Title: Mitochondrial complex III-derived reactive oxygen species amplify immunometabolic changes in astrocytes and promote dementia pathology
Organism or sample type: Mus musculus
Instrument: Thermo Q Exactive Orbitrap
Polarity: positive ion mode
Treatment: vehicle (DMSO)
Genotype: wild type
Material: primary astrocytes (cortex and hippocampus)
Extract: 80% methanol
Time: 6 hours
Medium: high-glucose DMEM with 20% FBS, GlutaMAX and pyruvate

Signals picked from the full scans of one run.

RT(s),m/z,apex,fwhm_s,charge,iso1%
386,286.037,4.1e4,17,-,-
387,223.052,1.3e5,15,1,18
387,325.034,1.1e5,17,1,32
387,283.023,6.3e4,15,-,-
387,143.030,5.3e4,17,-,-
387,288.016,5.3e4,18,-,-
387,265.063,5.2e4,18,-,-
387,451.014,5.0e4,19,-,-
390,178.086,2.1e5,15,-,-
393,206.069,4.1e4,8,-,-
393,267.049,4.1e4,65,-,-
394,112.050,1.9e5,16,-,-
394,309.041,4.7e4,63,-,-
394,85.076,4.5e4,193,-,-
394,189.123,4.0e4,14,-,-
395,352.061,1.6e5,12,1,26
395,103.054,1.4e5,5,-,-
395,330.090,1.1e5,9,-,-
395,228.097,1.0e5,14,-,-
395,308.108,1.0e5,10,1,33
395,120.102,8.2e4,15,-,-
395,494.073,5.7e4,6,-,-
396,104.070,3.2e5,142,-,-
396,202.155,1.6e5,11,-,-
396,286.150,1.5e5,7,-,-
396,152.070,8.6e4,26,-,-
396,416.078,6.9e4,16,-,-
396,412.070,6.6e4,18,1,38
396,513.105,4.5e4,10,1,43
396,125.082,4.4e4,155,-,-
396,413.167,3.9e4,6,-,-
398,131.049,3.0e5,5,-,-
398,120.075,1.2e5,15,-,-
398,328.099,7.2e4,18,-,-
398,250.080,3.9e4,11,-,-
399,270.058,2.7e5,17,1,14
399,589.460,2.3e5,45,-,-
399,457.119,9.6e4,15,1,39
399,166.102,9.1e4,13,-,-
399,286.089,8.0e4,9,-,-
399,414.099,5.6e4,17,-,-
399,473.125,5.2e4,13,-,-
399,84.057,4.9e4,12,-,-
399,553.389,4.8e4,16,-,-
399,393.062,4.3e4,6,-,-
399,327.059,4.2e4,9,-,-
400,95.060,4.1e5,19,-,-
400,435.136,1.1e5,10,1,35
400,312.087,1.0e5,18,-,-
400,158.081,8.8e4,10,-,-
400,183.113,7.5e4,10,-,-
400,517.128,4.4e4,9,-,-
400,620.192,4.4e4,9,-,-
400,555.158,4.1e4,7,-,-
401,413.155,5.3e5,12,1,31
401,104.070,4.5e5,8,-,-
401,175.119,3.1e5,30,-,-
401,416.142,2.9e5,13,1,29
401,270.108,1.1e5,16,-,-
401,77.038,1.1e5,10,-,-
401,270.148,1.0e5,27,-,-
401,504.264,9.2e4,11,-,-
401,471.146,6.6e4,12,1,27
401,302.124,5.1e4,10,-,-
401,623.187,4.7e4,11,-,-
401,266.053,4.0e4,32,-,-
401,251.077,3.9e4,10,-,-
401,705.261,3.9e4,7,-,-
402,149.060,5.4e5,13,1,12
402,234.077,4.8e5,23,1,5
402,248.076,4.6e5,15,1,15
402,131.049,4.1e5,10,1,11
402,529.198,2.0e5,7,2,74
402,540.687,1.8e5,8,2,53
402,727.242,1.8e5,9,-,-
402,107.049,1.8e5,11,-,-
402,562.176,1.4e5,13,1,45
402,728.244,1.4e5,10,1,64
402,870.339,1.2e5,8,1,76
402,541.685,1.1e5,7,2,52
402,435.673,1.1e5,9,2,77
402,148.075,1.0e5,13,-,-
402,91.054,9.3e4,13,-,-
402,353.134,8.9e4,8,-,-
402,188.068,6.8e4,10,-,-
402,161.107,6.2e4,10,-,-
402,467.673,6.2e4,6,-,-
402,288.119,5.4e4,13,-,-
402,683.291,5.2e4,7,-,-
402,313.082,5.2e4,16,-,-
402,473.093,5.0e4,12,-,-
402,204.042,4.5e4,8,-,-
402,633.712,4.3e4,6,-,-
402,467.171,4.2e4,7,-,-
404,167.083,4.8e5,12,1,8
404,311.084,4.8e5,18,-,-
404,540.196,4.3e5,11,1,33
404,171.112,4.0e5,108,1,11
404,210.050,3.7e5,16,1,14
404,250.050,2.5e5,23,-,-
